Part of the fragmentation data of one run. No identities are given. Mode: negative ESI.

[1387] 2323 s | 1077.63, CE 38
567.29,1.00
509.33,0.37
1056.85,0.04
972.15,0.03
1041.05,0.03
1016.88,0.02
1036.81,0.02
405.46,0.02
738.85,0.02
923.83,0.02
604.12,0.02

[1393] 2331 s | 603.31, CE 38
567.27,1.00

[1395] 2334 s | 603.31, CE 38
567.26,1.00

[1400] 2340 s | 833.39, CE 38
264.92,1.00
814.17,0.37
786.86,0.30
815.36,0.24
792.72,0.23
813.02,0.23
811.94,0.19
752.88,0.19
749.83,0.16
789.23,0.15
692.61,0.13
753.85,0.13
795.27,0.12
733.96,0.12
772.34,0.11
771.59,0.11
719.03,0.11
704.46,0.10

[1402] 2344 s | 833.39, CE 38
265.08,1.00
787.05,0.56
813.77,0.16
812.64,0.16
814.87,0.14
773.28,0.10
769.54,0.08
772.29,0.08
752.95,0.07
788.32,0.07
816.08,0.07
732.89,0.07
792.93,0.07
773.99,0.07
793.77,0.07
750.00,0.07
728.96,0.07
748.78,0.06

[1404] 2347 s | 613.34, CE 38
567.27,1.00

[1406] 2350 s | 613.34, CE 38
567.27,1.00

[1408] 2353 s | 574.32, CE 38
514.03,1.00
554.91,0.69
530.20,0.62
554.01,0.55
556.01,0.26
533.64,0.24
556.90,0.22
485.99,0.21
470.10,0.18
495.22,0.17
529.38,0.16
493.90,0.16
469.23,0.15
538.27,0.14
531.10,0.14
534.35,0.14
355.20,0.14
536.31,0.14

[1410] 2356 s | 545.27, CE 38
509.21,1.00
524.98,0.05
501.03,0.03
484.93,0.02

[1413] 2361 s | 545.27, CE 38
509.23,1.00
524.96,0.05
504.95,0.03

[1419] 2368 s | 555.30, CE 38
509.23,1.00

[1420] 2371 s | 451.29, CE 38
405.18,1.00
430.89,0.02

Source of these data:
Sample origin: Homo sapiens
MS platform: Thermo LTQ XL
Study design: Lipidomics of phospholipids co-purified with the human LAT1-4F2hc amino acid transporter complex expressed in HEK cells. Untreated complex is compared with a progressively delipidated complex to tell which lipids bind most tightly.
Genotype: wild type
Treatment: delipidation
Material: LAT1-4F2hc complex purified from HEK cells
Method: reversed phase C18, LC-MS/MS, Thermo LTQ XL
Sample: chromatography: Reversed phase; Thermo Acclaim PepMap 100 C18 (150 x 0.007 mm, 3um, 100A)
Project: LAT1-4F2hc Lipidomics
